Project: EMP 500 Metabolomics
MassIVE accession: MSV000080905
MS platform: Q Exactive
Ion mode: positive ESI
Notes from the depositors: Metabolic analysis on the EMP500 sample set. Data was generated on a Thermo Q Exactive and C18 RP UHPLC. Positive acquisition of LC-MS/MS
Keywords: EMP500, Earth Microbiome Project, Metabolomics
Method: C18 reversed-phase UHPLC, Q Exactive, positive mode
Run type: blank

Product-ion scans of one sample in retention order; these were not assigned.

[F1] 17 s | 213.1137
Trace (<10%) | 82.9451 / 113.9634 / 123.9456 / 148.9770 / 167.9520 / 167.9712
Minor (10-30%) | 84.9599 / 88.0757 / 90.9034 / 114.9714 / 176.9807 / 199.9965
Major (30-70%) | 128.9509 / 131.9298 / 146.9613 / 190.9970
Dominant (>70%) | 149.9407 / 213.1135

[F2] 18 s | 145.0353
Trace (<10%) | 56.9653 / 72.9375 / 85.9633 / 90.9477 / 97.0077 / 99.0442 / 100.1122 / 113.9638 / 118.9676 / 128.0194 / 131.9744
Minor (10-30%) | 102.9704 / 120.9810
Major (30-70%) | 122.0194
Dominant (>70%) | 84.9599

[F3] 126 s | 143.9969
Trace (<10%) | 85.0398 / 97.0078 / 97.0286 / 100.1121 / 120.0237 / 121.9663
Minor (10-30%) | 56.9653 / 70.0129 / 102.9704 / 120.9810 / 122.0194
Major (30-70%) | 88.0233
Dominant (>70%) | 79.0181 / 84.9599

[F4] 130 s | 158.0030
Trace (<10%) | 72.9374 / 76.9282 / 78.9972 / 88.9686 / 90.9477 / 107.9505 / 114.9716 / 125.9609 / 148.0187
Minor (10-30%) | 55.9349 / 74.9312 / 128.9509 / 135.9455 / 146.9614 / 153.9560
Major (30-70%) | 97.0077 / 106.9920
Dominant (>70%) | 125.0027

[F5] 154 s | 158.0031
Trace (<10%) | 72.9373 / 78.9972 / 88.9685 / 90.9478 / 107.9504 / 114.9717 / 125.9611 / 151.9788
Minor (10-30%) | 76.9282 / 128.9508 / 135.9454 / 146.9614 / 153.9561
Major (30-70%) | 55.9349 / 74.9312 / 97.0077 / 106.9920
Dominant (>70%) | 125.0027

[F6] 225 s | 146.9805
Trace (<10%) | 87.0191 / 88.9529 / 104.0456 / 105.9537 / 122.0193 / 142.0259 / 146.9801
Minor (10-30%) | 64.9277
Major (30-70%) | 124.0151
Dominant (>70%) | 123.9646

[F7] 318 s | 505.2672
Trace (<10%) | 123.1173 / 124.1123 / 141.9837 / 387.3817
Minor (10-30%) | 80.9481 / 82.9451
Dominant (>70%) | 136.0526

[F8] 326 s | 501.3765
Trace (<10%) | 82.9450 / 96.9713 / 141.8751 / 170.1011 / 172.8179 / 244.2471 / 335.4135
Minor (10-30%) | 80.9481
Dominant (>70%) | 501.3777

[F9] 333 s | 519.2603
Trace (<10%) | 69.0208 / 82.9452 / 87.0444 / 212.1102 / 236.7940 / 247.7593
Minor (10-30%) | 80.9483
Dominant (>70%) | 519.2610

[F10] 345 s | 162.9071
Trace (<10%) | 98.0000 / 105.0334 / 113.9640 / 114.1334 / 121.0762 / 122.0002 / 122.0839 / 122.0965 / 123.0791 / 123.0874 / 135.0918 / 140.0825 / 145.0757 / 146.0716
Minor (10-30%) | 122.0716
Dominant (>70%) | 121.0163 / 139.0269

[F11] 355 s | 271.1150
Trace (<10%) | 57.0705 / 67.0547 / 71.0859 / 101.0320 / 212.1221 / 230.1414 / 231.1239
Dominant (>70%) | 271.1149

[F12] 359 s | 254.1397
Trace (<10%) | 53.4037 / 58.6541 / 64.3480 / 134.6073
Minor (10-30%) | 87.0446 / 172.0876
Dominant (>70%) | 254.1408
